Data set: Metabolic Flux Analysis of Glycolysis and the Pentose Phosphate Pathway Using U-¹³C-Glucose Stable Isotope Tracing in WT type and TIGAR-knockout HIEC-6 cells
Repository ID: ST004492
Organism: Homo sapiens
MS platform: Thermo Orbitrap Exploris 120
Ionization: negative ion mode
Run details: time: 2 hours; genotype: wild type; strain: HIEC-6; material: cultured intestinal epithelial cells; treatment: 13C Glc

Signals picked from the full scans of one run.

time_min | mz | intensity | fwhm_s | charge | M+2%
0.78 | 165.837 | 3.7e5 | 2 | - | -
0.79 | 171.103 | 2.8e5 | 18 | - | -
0.80 | 194.906 | 1.8e6 | 7 | - | -
0.80 | 141.017 | 1.4e6 | 4 | - | -
0.80 | 115.076 | 3.0e5 | 3 | - | -
0.80 | 118.927 | 2.4e5 | 1 | - | -
0.80 | 285.126 | 3.0e5 | 7 | 1 | -
0.81 | 160.936 | 9.8e5 | 1 | - | -
0.81 | 146.966 | 5.8e5 | 4 | - | -
0.82 | 111.020 | 4.5e5 | 1 | 1 | -
0.83 | 182.046 | 3.0e5 | 4 | 1 | -
0.83 | 111.020 | 5.5e5 | 2 | 1 | -
0.84 | 165.837 | 3.3e5 | 4 | - | -
0.85 | 154.947 | 2.3e5 | 5 | - | -
0.85 | 371.059 | 2.0e5 | 9 | 1 | -
0.85 | 160.936 | 7.9e5 | 1 | - | -
0.85 | 146.966 | 5.5e5 | 6 | - | -
0.85 | 186.846 | 2.4e5 | 1 | - | -
0.86 | 157.901 | 1.1e6 | 1 | - | -
0.87 | 188.844 | 3.5e5 | 3 | - | -
0.87 | 178.880 | 1.9e5 | 2 | - | -
0.87 | 157.901 | 1.5e6 | 1 | - | -
0.87 | 158.939 | 9.4e5 | 1 | - | -
0.87 | 233.859 | 7.1e5 | 2 | - | -
0.87 | 186.847 | 5.7e5 | 2 | - | -
0.87 | 174.884 | 4.7e5 | 2 | - | -
0.87 | 231.861 | 3.8e5 | 1 | - | -
0.87 | 142.953 | 3.4e5 | 2 | - | -
0.87 | 168.915 | 3.1e5 | 2 | - | -
0.87 | 290.912 | 2.7e5 | 2 | - | -
0.87 | 236.872 | 2.3e5 | 2 | - | -
0.87 | 236.851 | 2.0e5 | 2 | - | -
0.87 | 173.886 | 1.9e5 | 1 | - | -
0.88 | 136.892 | 1.1e6 | 3 | - | -
0.88 | 189.907 | 3.2e5 | 2 | - | -
0.88 | 213.866 | 2.2e5 | 2 | - | -
0.88 | 168.989 | 1.2e6 | 4 | - | -
0.89 | 343.982 | 2.7e5 | 3 | 1 | 14
0.89 | 135.895 | 3.9e5 | 7 | - | -
0.89 | 73.029 | 3.2e5 | 3 | - | -
